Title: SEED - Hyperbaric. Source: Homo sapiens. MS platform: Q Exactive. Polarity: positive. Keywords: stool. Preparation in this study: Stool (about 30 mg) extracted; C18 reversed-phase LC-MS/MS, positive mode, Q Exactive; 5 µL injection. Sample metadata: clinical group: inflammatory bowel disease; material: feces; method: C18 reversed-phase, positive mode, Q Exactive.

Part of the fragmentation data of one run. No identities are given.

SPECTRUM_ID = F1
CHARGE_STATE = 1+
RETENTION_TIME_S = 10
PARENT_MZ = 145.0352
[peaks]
  (56.965,4)
  (84.960,100)
  (85.963,3)
  (97.008,3)
  (98.096,3)
  (99.044,3)
  (102.970,24)
  (120.981,12)
  (121.966,8)
  (122.019,33)
$$$$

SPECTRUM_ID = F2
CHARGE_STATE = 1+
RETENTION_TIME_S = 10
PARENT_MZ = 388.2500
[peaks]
  (74.903,3)
  (89.060,100)
  (133.086,70)
  (156.098,4)
  (177.112,19)
  (178.019,4)
  (256.011,5)
  (335.319,4)
  (371.229,21)
$$$$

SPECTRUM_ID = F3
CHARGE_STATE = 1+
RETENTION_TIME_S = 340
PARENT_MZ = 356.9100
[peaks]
  (90.977,100)
  (220.935,56)
  (288.922,22)
$$$$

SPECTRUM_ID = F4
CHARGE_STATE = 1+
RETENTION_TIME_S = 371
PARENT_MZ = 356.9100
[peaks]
  (90.977,100)
  (220.935,59)
  (288.922,24)
$$$$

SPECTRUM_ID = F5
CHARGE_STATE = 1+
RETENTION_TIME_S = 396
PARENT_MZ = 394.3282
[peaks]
  (70.989,3)
  (153.813,4)
  (178.091,4)
  (380.146,3)
  (394.330,100)
$$$$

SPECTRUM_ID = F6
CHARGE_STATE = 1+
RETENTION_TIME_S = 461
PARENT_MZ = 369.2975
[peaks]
  (90.977,11)
  (210.268,2)
  (341.689,2)
  (369.298,100)
$$$$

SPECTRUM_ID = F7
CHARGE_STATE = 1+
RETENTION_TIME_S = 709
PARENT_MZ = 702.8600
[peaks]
  (90.977,51)
  (158.964,58)
  (226.952,100)
  (294.939,4)
  (362.926,13)
  (430.914,2)
$$$$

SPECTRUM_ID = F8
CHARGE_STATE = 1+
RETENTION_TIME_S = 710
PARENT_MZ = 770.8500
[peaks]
  (90.977,46)
  (158.964,56)
  (226.952,100)
  (227.955,2)
  (294.937,3)
  (362.926,15)
  (430.913,6)
$$$$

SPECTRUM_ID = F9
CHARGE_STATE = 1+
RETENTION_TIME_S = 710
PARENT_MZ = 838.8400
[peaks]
  (90.977,44)
  (158.964,49)
  (226.952,100)
  (294.938,4)
  (362.927,18)
  (430.913,8)
$$$$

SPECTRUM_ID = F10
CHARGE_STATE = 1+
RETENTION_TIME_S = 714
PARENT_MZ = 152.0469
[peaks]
  (78.999,7)
  (88.004,100)
  (89.002,16)
  (97.010,55)
  (98.007,8)
  (100.014,21)
  (111.020,23)
  (115.964,25)
  (133.975,14)
  (138.980,11)
$$$$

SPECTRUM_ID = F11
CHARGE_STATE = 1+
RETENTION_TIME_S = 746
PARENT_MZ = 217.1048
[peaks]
  (72.081,16)
  (128.951,5)
  (174.021,5)
  (176.972,19)
  (193.998,46)
  (194.944,5)
  (217.105,100)
$$$$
